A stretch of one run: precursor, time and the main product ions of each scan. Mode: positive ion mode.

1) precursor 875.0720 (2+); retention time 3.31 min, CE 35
# S, 20-50%
1252.2161 / 846.8098 / 102.1128 / 307.8030 / 79.5078 / 65.3247 / 87.5247 / 87.8881 / 740.1445 / 66.0093 / 136.8634 / 601.8888 / 56.4412 / 149.9625 / 51.0696 / 120.9842 / 149.9991
# VS, 50-100%
173.5358 / 285.0484 / 1069.6532 / 554.0628 / 50.5042 / 191.8032 / 149.9817 / 1246.3152

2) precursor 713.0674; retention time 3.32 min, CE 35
# W, 0-5%
342.0470
# M, 5-20%
287.0452 / 283.0505 / 336.0546
# S, 20-50%
338.0515 / 285.0481 / 340.0486 / 181.0383
# VS, 50-100%
179.0412 / 177.0442

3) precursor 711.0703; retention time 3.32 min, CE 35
# W, 0-5%
196.0676 / 194.0707 / 181.0381 / 396.2921 / 528.0002 / 124.0408 / 83.9966 / 417.6728 / 464.0428 / 55.0479 / 240.1251
# M, 5-20%
336.0544 / 71.0374 / 340.0482 / 230.0472 / 90.0609 / 232.0444 / 391.0545 / 105.0905
# S, 20-50%
179.0412 / 88.0641 / 338.0515 / 287.0453
# VS, 50-100%
285.0481 / 283.0512 / 177.0442

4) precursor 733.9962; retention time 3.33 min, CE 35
# W, 0-5%
358.9573 / 55.9899 / 216.9979 / 379.9119 / 360.2899 / 248.1695 / 227.0154 / 247.0934 / 246.9872 / 230.9676
# M, 5-20%
252.9739 / 93.9638 / 356.9846 / 201.9682 / 362.9748 / 126.0199 / 250.9771 / 254.9712 / 309.9719 / 109.9773
# S, 20-50%
360.9780 / 199.9707 / 307.9746 / 197.9735 / 110.9906 / 303.9806
# VS, 50-100%
108.9934 / 305.9774 / 91.9669 / 358.9809

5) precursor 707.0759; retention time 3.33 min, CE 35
# M, 5-20%
244.9594 / 654.1390 / 68.9398 / 410.0669 / 217.9902 / 79.0846
# S, 20-50%
88.0639 / 336.0550
# VS, 50-100%
283.0509 / 177.0444

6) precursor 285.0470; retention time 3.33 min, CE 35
# S, 20-50%
180.0471 / 52.0147 / 189.0944 / 202.9268 / 99.9015 / 145.9658
# VS, 50-100%
137.0460

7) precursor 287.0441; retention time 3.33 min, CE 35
# S, 20-50%
173.6015 / 159.2366 / 63.6572 / 63.7702 / 90.0617 / 231.3351 / 83.5253 / 66.4229 / 62.4953 / 74.0211 / 58.8817
# VS, 50-100%
173.5477 / 175.0572

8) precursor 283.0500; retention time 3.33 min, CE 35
# VS, 50-100%
95.3143 / 78.1658 / 166.9415 / 70.3580

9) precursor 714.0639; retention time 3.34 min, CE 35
# S, 20-50%
262.7929 / 286.0442 / 79.0174 / 410.8343 / 69.9675 / 83.9435
# VS, 50-100%
179.0412 / 177.0439 / 287.0442 / 285.0479 / 88.0640 / 283.0515 / 340.0477 / 169.0034 / 338.0507

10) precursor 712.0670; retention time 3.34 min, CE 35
# S, 20-50%
246.0415
# VS, 50-100%
285.0484 / 88.0639 / 177.0441 / 283.0516 / 530.3774 / 513.1286 / 112.8960 / 584.9540

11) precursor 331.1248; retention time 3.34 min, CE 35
# S, 20-50%
181.0721 / 157.0721 / 331.1265 / 176.0257 / 324.9743 / 201.1114 / 291.0189 / 156.9439 / 114.8828 / 65.8976 / 302.9447 / 312.7864
# VS, 50-100%
199.0834 / 141.0414

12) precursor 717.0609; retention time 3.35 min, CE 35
# M, 5-20%
342.0455 / 522.7222 / 71.0374 / 108.0750 / 69.0950
# S, 20-50%
177.0437 / 88.0638 / 181.0383 / 340.0484 / 90.0611 / 283.0521
# VS, 50-100%
287.0451 / 179.0415 / 285.0482 / 289.0421

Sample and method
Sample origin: Vibrio cholerae
Instrument: Thermo Fusion Orbitrap
Method: hilic pos
Strain: N16961 background
Material: bacterial cells
Run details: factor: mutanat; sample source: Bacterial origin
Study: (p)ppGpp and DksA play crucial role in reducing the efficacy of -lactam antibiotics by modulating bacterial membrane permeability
